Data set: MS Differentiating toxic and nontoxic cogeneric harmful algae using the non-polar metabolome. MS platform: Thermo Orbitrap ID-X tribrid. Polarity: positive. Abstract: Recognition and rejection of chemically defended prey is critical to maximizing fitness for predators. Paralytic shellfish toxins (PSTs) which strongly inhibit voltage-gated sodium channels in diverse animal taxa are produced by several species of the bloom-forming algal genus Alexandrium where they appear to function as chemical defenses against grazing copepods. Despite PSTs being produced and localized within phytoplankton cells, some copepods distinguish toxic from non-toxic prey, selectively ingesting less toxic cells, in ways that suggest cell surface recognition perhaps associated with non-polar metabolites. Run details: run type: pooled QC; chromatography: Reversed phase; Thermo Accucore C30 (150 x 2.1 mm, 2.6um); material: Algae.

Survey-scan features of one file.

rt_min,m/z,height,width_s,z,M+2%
1.90,490.374,7.1e7,3,1,4
1.97,414.321,5.4e6,3,1,-
2.01,512.356,9.4e6,3,1,4
2.01,490.374,4.8e8,4,1,5
2.01,979.740,5.1e6,2,1,20
2.03,553.331,3.9e7,3,1,8
2.03,631.363,2.2e7,3,1,10
2.03,613.352,9.4e6,3,1,-
2.04,504.390,4.9e7,3,1,3
2.05,648.390,1.2e7,6,1,11
2.05,360.362,9.2e6,3,1,5
2.05,496.384,5.3e6,3,1,-
2.06,353.389,5.6e6,3,1,-
2.15,640.442,1.2e7,3,1,7
2.15,425.266,7.9e6,3,1,-
2.15,856.557,5.8e6,3,1,14
2.16,648.390,3.6e7,3,1,10
2.16,553.331,3.5e7,3,1,8
2.16,653.345,1.1e7,3,1,40
2.16,631.363,8.6e6,3,1,9
2.16,420.311,8.4e6,3,1,-
2.16,732.484,4.8e6,3,1,14
2.17,676.421,2.3e7,3,1,10
2.17,613.352,1.9e7,3,1,9
2.17,854.493,1.1e7,3,1,10
2.17,718.468,7.5e6,3,1,14
2.18,654.332,1.2e7,3,1,6
2.18,724.410,5.8e6,3,1,7
2.18,682.363,5.5e6,3,1,9
2.21,516.389,1.1e7,3,1,4
2.22,642.437,2.2e7,3,1,9
2.26,884.588,1.6e7,3,1,15
2.26,554.176,6.1e6,3,1,26
2.27,870.573,4.1e7,3,1,18
2.28,388.394,8.9e6,3,1,-
2.29,532.421,6.2e6,3,1,-
2.32,518.405,3.1e7,3,1,5
2.35,882.524,6.9e6,3,1,11
2.35,313.321,7.6e6,3,1,-
2.37,896.625,4.7e7,3,1,17
2.37,901.580,3.7e7,3,1,16
2.37,924.656,1.7e7,2,1,17
2.37,912.619,1.3e7,3,1,20
2.37,381.420,9.1e6,3,1,-
2.41,898.604,6.8e7,3,1,17
2.41,691.529,2.4e7,3,1,10
2.41,709.540,1.4e7,3,1,11
2.41,686.574,9.8e6,4,1,9
2.41,704.584,8.3e6,3,1,8
2.41,690.533,6.2e6,3,-,-
2.41,832.594,5.2e6,3,1,19
2.43,800.552,1.4e7,3,1,14
2.44,822.534,7.5e6,3,1,12
2.45,628.195,1.0e7,3,1,31
2.45,932.602,9.9e6,3,1,26
2.45,937.557,8.5e6,4,1,23
2.55,939.572,7.3e6,3,1,26
2.55,764.510,5.2e6,4,1,14
2.59,951.507,9.7e6,4,1,19
2.60,946.552,1.0e8,3,1,19
2.60,409.452,8.0e6,3,1,4
2.63,428.457,1.1e7,2,1,-
2.63,442.473,5.3e6,3,1,-
2.63,843.558,4.8e6,4,1,11
2.64,341.353,1.1e8,3,1,3
2.64,681.698,2.3e7,3,1,9
2.64,731.630,7.0e6,3,1,10
2.65,702.214,1.3e7,3,1,31
2.67,1879.102,1.4e7,3,1,62
2.68,948.568,3.8e8,4,1,19
2.68,728.510,1.5e7,4,1,11
2.69,953.523,2.7e7,5,1,17
2.69,778.477,9.0e6,4,1,10
2.69,788.567,5.2e6,4,1,12
2.70,846.609,8.3e6,8,1,-
2.70,628.478,7.7e6,4,1,10
2.70,830.614,6.5e6,5,1,16
2.70,840.620,6.3e6,3,1,15
2.72,978.666,2.0e7,4,1,18
2.72,832.573,1.1e7,3,1,14
2.73,391.284,1.2e7,6,1,3
2.73,730.526,5.2e6,4,1,15
2.74,371.316,1.3e7,9,1,-
2.74,638.337,9.1e6,3,1,6
2.74,747.592,8.8e6,2,1,-
2.74,792.518,5.9e6,4,1,30
2.74,765.603,5.8e6,2,1,-
2.74,742.637,5.2e6,3,1,14
2.74,760.647,5.0e6,3,1,12
2.75,950.584,9.0e6,3,1,18
2.77,832.593,3.0e7,5,1,14
2.78,789.455,4.2e7,4,1,13
2.79,784.500,4.9e8,3,1,14
2.79,974.584,2.4e7,4,1,19
2.79,1550.966,2.1e7,3,1,55
2.80,816.599,2.7e7,5,1,15
2.80,814.583,1.4e7,6,1,-
2.80,812.531,1.1e7,4,1,17
2.80,852.620,6.7e6,3,1,14
2.81,834.588,8.2e6,3,1,15
2.85,818.557,4.1e7,3,1,18
2.88,786.515,3.9e8,3,1,14
2.88,976.599,2.5e8,4,1,20
2.88,1554.997,1.1e7,3,1,49
2.88,1745.080,1.1e7,3,1,59
2.88,814.547,9.6e6,5,1,14
2.88,1935.164,5.3e6,3,1,87
2.88,1559.952,5.1e6,4,1,65
2.89,592.461,8.9e6,5,1,4
2.89,718.525,6.8e6,4,1,17
2.89,607.436,4.8e6,4,1,9
2.90,791.470,2.5e7,6,1,13
2.91,776.233,1.4e7,3,1,38
2.91,981.554,6.0e6,7,1,-
2.92,860.603,2.6e7,3,1,17
2.93,820.572,3.0e7,3,1,15
2.93,854.635,1.3e7,3,1,16
2.93,952.599,8.6e6,3,1,18
2.96,369.384,5.4e7,6,1,3
2.96,737.761,9.9e6,3,1,12
2.97,716.567,4.7e7,3,1,10
2.97,456.489,1.3e7,3,1,4
2.97,470.504,7.4e6,3,1,4
2.97,760.572,7.2e6,3,1,13
2.98,788.531,1.0e7,4,1,12
2.99,836.604,9.3e6,3,1,17
3.01,817.486,1.7e7,4,1,17
3.01,770.557,8.9e6,3,1,13
3.02,812.531,1.8e8,3,1,15
3.02,816.598,1.3e7,3,1,14
3.02,856.524,1.1e7,4,1,12
3.02,840.562,9.7e6,3,1,14
3.02,1002.615,8.3e6,3,1,17
3.02,574.468,5.0e6,3,1,10
3.03,956.555,1.9e7,4,1,18
3.05,886.619,5.1e8,4,1,20
3.05,756.493,8.5e6,3,1,9
3.06,656.510,9.3e6,6,1,8
3.06,684.541,7.1e6,4,1,8
3.07,846.588,5.4e7,4,1,18
3.07,802.583,9.7e6,4,1,15
3.07,726.588,5.2e6,6,1,8
3.11,702.552,1.2e8,4,1,11
3.13,786.588,7.9e8,4,1,15
3.13,814.546,2.0e8,3,1,14
3.13,819.502,3.0e7,4,1,13
3.13,746.557,1.8e7,4,1,13
3.13,842.578,6.6e6,4,1,14
3.15,822.588,3.3e7,4,1,16
3.16,686.557,5.9e6,4,1,9
3.17,622.447,9.5e7,4,1,10
3.17,782.509,3.4e7,4,1,9
3.17,722.557,1.2e7,4,1,9
3.18,650.478,9.1e6,3,1,12
3.18,627.402,6.8e6,4,1,11
3.19,888.635,4.8e6,3,1,22
3.20,795.502,8.1e6,3,1,13
3.21,790.547,3.3e7,4,1,14
3.21,850.252,8.9e6,3,1,44
3.23,1016.637,1.0e7,4,1,18
3.24,894.585,8.1e6,4,1,19
3.25,872.604,1.1e9,4,1,19
3.25,1744.200,9.1e6,3,1,67
3.27,1644.168,6.8e6,3,1,69
3.29,1544.137,2.3e7,3,1,57
3.29,368.389,7.1e6,4,1,-
3.30,772.573,1.4e9,4,1,15
3.30,670.468,8.8e6,4,1,11
3.31,840.562,1.4e7,4,1,19
3.32,672.541,1.0e7,4,1,-
3.32,616.515,5.1e6,4,1,9
3.32,844.630,5.0e6,4,1,17
3.33,624.462,7.8e7,3,1,8
3.33,794.554,1.2e7,5,1,-
3.35,800.604,9.9e6,3,1,15
3.35,602.499,5.4e6,4,1,-
3.39,744.599,7.9e7,4,1,13
3.39,806.541,1.2e7,4,1,14
3.39,874.619,6.7e6,4,1,-
3.40,788.604,1.7e7,4,1,15
3.40,534.473,4.7e6,4,1,4
3.41,397.415,1.3e8,5,1,3
3.41,793.823,4.8e7,4,1,15
3.41,484.520,4.1e7,4,1,6
3.41,498.536,2.5e7,4,1,5
3.42,854.584,6.6e6,4,1,14
3.47,774.588,1.3e7,4,1,13
3.47,799.620,8.9e6,4,1,13
3.48,824.604,7.0e6,4,1,11
3.48,764.604,5.9e6,4,1,13
3.48,626.478,2.8e7,3,1,9
3.49,772.573,3.5e7,6,1,10
3.50,650.478,5.2e7,3,1,10
3.50,884.555,1.1e7,6,1,13
3.51,784.524,1.2e8,4,1,14
3.53,602.499,1.0e8,3,1,7
3.53,830.614,4.2e7,3,1,15
3.54,786.588,5.1e7,3,1,15
3.57,810.541,4.9e6,4,1,21
3.58,1094.683,8.9e6,4,1,21
3.59,814.619,1.4e9,4,1,16
3.59,730.583,1.7e8,5,1,12
3.60,924.270,7.6e6,4,1,50
3.61,626.478,2.1e7,4,1,9
3.61,900.560,8.9e6,4,1,17
3.62,774.588,3.9e7,4,1,12
3.63,742.547,1.4e7,4,1,11
3.63,867.594,1.1e7,6,1,16
3.64,752.567,2.3e7,4,1,12
3.64,531.408,1.4e7,4,1,7
3.64,840.635,6.6e6,4,1,17
3.65,714.588,2.3e7,4,1,8
3.65,576.466,6.6e6,4,1,9
3.65,618.513,5.1e6,4,1,6
3.68,652.494,5.0e7,4,1,10
3.68,564.429,1.6e7,4,1,5
3.68,592.461,1.1e7,4,1,6
3.68,657.449,5.9e6,4,1,10
3.68,680.525,4.9e6,4,1,-
3.70,750.588,2.0e7,4,1,12
3.70,664.494,5.1e6,4,1,11
3.71,676.494,1.1e8,4,1,12
3.71,681.449,1.5e7,4,1,12
3.71,704.525,1.4e7,4,1,12
3.73,1144.699,7.5e6,4,1,25
3.73,760.201,6.3e6,6,1,-
3.77,816.634,1.4e7,3,1,16
3.78,633.449,7.1e6,2,1,11
3.79,628.494,4.7e7,3,1,10
3.79,932.631,9.0e6,3,1,16
3.81,1070.683,5.7e6,4,1,20
3.81,823.588,5.2e6,3,1,-
3.84,1600.200,6.2e7,4,1,56
3.86,800.604,2.2e9,7,1,16
3.88,700.572,3.0e7,4,1,9
3.88,809.588,2.3e7,8,1,12
3.89,822.585,9.3e6,8,-,-
3.90,826.619,1.9e7,4,1,17
3.90,698.499,6.6e6,4,1,10
3.91,678.509,1.7e8,4,1,12
3.92,762.528,1.4e7,4,1,-
3.93,683.465,9.7e6,3,1,11
3.93,706.541,9.4e6,4,1,11
3.93,772.630,1.4e7,4,1,13
3.96,834.573,4.0e7,5,1,14
3.97,952.666,6.4e6,3,1,24
4.01,425.447,8.8e7,5,1,4
4.01,512.551,3.3e7,5,1,5
4.01,849.886,2.7e7,3,1,17
4.01,526.567,2.0e7,4,1,6
4.02,654.509,1.5e7,4,1,8
4.04,802.618,2.9e7,4,1,17
4.04,628.494,8.3e6,5,1,10
4.04,578.478,1.2e7,5,1,6
4.05,998.289,1.4e7,4,1,62
4.05,823.604,1.4e7,5,1,17
4.06,908.631,4.8e6,4,1,12
4.10,800.604,1.0e8,8,1,-
4.10,812.555,4.6e7,5,1,11
4.13,704.525,1.5e8,4,1,14
4.14,732.556,1.9e7,4,1,12
4.14,709.480,1.2e7,5,1,14
4.15,680.525,7.7e6,4,1,12
4.16,630.509,1.2e7,4,1,10
4.17,795.573,1.8e7,4,1,15
4.20,842.650,7.2e7,4,1,16
4.21,758.614,2.4e7,6,1,13
4.26,834.220,5.4e6,8,1,45
4.27,742.619,4.6e7,4,1,12
4.27,680.525,1.8e8,4,1,12
4.27,685.480,2.1e7,5,1,10
4.27,770.578,1.9e7,4,1,13
4.27,604.494,1.3e7,4,1,9
4.27,775.533,4.7e6,4,1,12
4.28,708.556,1.7e7,6,1,11
4.34,689.550,7.2e6,4,1,10
4.34,672.523,5.4e6,5,1,5
4.39,758.572,3.5e7,5,1,14
4.39,730.541,4.1e8,4,1,15
4.40,735.495,2.7e7,6,1,14
4.43,580.494,2.7e7,6,1,7
4.46,590.514,4.6e7,6,1,8
4.47,572.504,1.6e7,6,1,9
4.47,585.449,1.3e7,5,1,7
4.47,820.594,1.1e7,4,1,16
4.47,766.559,6.0e6,5,1,11
4.48,792.575,2.0e7,5,1,11
4.49,612.496,5.6e6,4,1,8
4.50,656.525,1.1e7,4,1,9
4.51,609.449,4.8e6,4,1,6
4.52,635.464,4.1e7,6,1,10
4.53,604.494,1.5e7,6,1,8
4.53,1247.940,6.7e6,5,1,34
4.54,630.509,2.2e8,5,1,10
4.54,828.635,2.2e8,4,1,15
4.54,728.604,1.2e8,5,1,11
4.54,613.483,7.5e6,4,1,8
4.54,285.242,4.7e6,5,1,-
4.56,1072.307,1.7e7,4,1,82
4.57,658.541,9.0e6,7,-,-
4.61,746.578,2.0e7,4,1,11
4.61,610.184,5.7e6,4,1,25
4.61,751.533,5.1e6,4,1,12
4.63,656.525,6.4e6,6,1,10
4.68,732.556,1.7e7,5,1,14
4.71,604.530,1.8e7,4,1,8
4.72,586.519,7.4e6,4,1,8
4.73,1054.653,4.7e6,7,1,26
4.77,540.583,2.6e7,5,1,7
4.78,453.478,6.1e7,5,1,4
4.78,554.598,1.7e7,5,1,7
4.78,905.949,8.3e6,4,1,18
4.78,908.239,5.6e6,4,1,52
4.79,687.496,8.0e6,5,1,10
4.80,920.697,7.0e7,4,1,20
4.80,682.541,3.9e7,5,1,12
4.80,606.509,1.8e7,4,1,7
4.80,611.465,5.7e6,5,1,8
4.85,750.559,1.5e8,6,1,13
4.85,764.574,1.5e8,6,1,15
4.85,680.480,8.3e7,5,1,12
4.85,663.454,4.7e7,5,1,10
4.85,1413.005,3.5e7,4,1,52
4.85,1427.021,2.0e7,4,1,54
4.85,1342.927,1.8e7,4,1,42
4.85,632.525,1.6e7,5,1,9
4.85,1370.958,1.3e7,4,1,50
4.85,778.590,1.1e7,5,1,12
4.86,708.512,6.3e7,6,1,12
4.86,736.543,5.3e6,6,1,17
4.87,685.436,5.6e6,5,1,-
5.01,682.541,8.9e6,6,1,13
5.01,656.525,7.7e6,6,1,9
5.08,632.525,1.8e7,5,1,9
5.08,637.480,5.9e6,5,1,10
5.13,1146.326,9.7e6,4,1,103
5.15,658.541,5.5e6,6,1,9
5.16,684.203,1.3e7,4,1,35
5.19,922.713,1.3e8,4,1,21
5.22,719.593,6.1e6,5,1,12
5.26,906.682,1.3e8,4,1,21
5.26,613.480,1.9e7,4,1,8
5.26,1203.971,7.7e6,4,1,30
5.27,608.525,8.2e7,4,1,9
5.27,591.498,4.8e6,4,1,9
5.31,909.537,6.6e7,5,1,22
5.31,996.642,9.3e6,6,1,23
5.31,908.530,4.8e6,5,-,-
5.32,891.527,1.1e7,5,1,18
5.32,634.541,9.7e6,4,1,8
5.34,818.591,7.9e6,6,1,14
5.40,686.572,1.2e7,6,1,12
5.40,526.519,1.1e7,4,1,6
5.41,658.541,2.9e8,6,1,11
5.41,856.666,9.3e6,4,1,19
5.41,641.514,7.8e6,4,1,10
5.41,756.635,6.4e6,4,1,10
5.42,663.496,3.3e7,6,1,9
5.42,1304.003,6.9e6,5,1,36
5.42,982.257,5.9e6,5,1,58
5.42,313.274,5.3e6,5,1,3
5.42,925.532,4.2e7,5,1,21
5.44,774.609,8.4e6,5,1,11
5.47,684.556,1.5e8,6,1,12
5.48,689.511,1.6e7,6,1,11
5.49,712.588,9.7e6,6,1,12
5.51,810.603,2.1e7,5,1,18
5.53,610.483,5.9e6,5,1,9
5.65,930.679,5.9e6,5,1,21
5.66,584.525,9.7e6,4,1,7
5.67,908.698,3.0e8,5,1,21
5.68,589.480,9.2e6,5,1,8
5.69,1155.971,6.8e6,4,1,32
5.70,481.509,2.6e7,7,1,5
5.70,710.572,1.1e7,4,1,12
5.70,568.614,9.6e6,7,1,7
5.71,582.630,5.6e6,7,1,10
5.72,1220.345,1.3e7,4,1,98
5.74,660.556,1.1e7,5,1,11
5.77,939.548,5.1e7,5,1,27
5.77,1026.653,6.8e6,4,1,22
5.77,1040.668,5.0e6,4,1,23
5.83,898.713,1.3e7,5,1,18
5.86,758.222,1.8e7,4,1,45
5.88,610.541,7.5e6,4,1,8
6.08,1008.786,4.9e6,6,1,24
6.12,651.532,8.2e6,4,1,10
6.13,646.577,1.7e7,5,1,10
6.13,674.608,6.8e6,5,1,14
6.14,568.566,5.1e6,5,1,8
6.19,1054.684,6.5e6,5,1,28
6.19,1068.700,4.8e6,6,1,32
6.20,967.579,2.8e7,4,1,23
6.25,924.729,2.2e7,4,1,21
6.25,1295.365,1.1e7,4,1,77
6.26,1294.364,8.6e6,4,-,-
6.29,884.697,1.6e7,4,1,18
6.33,686.572,1.5e7,5,1,12
6.33,943.499,5.5e6,5,1,34
6.41,878.629,1.2e7,4,1,20
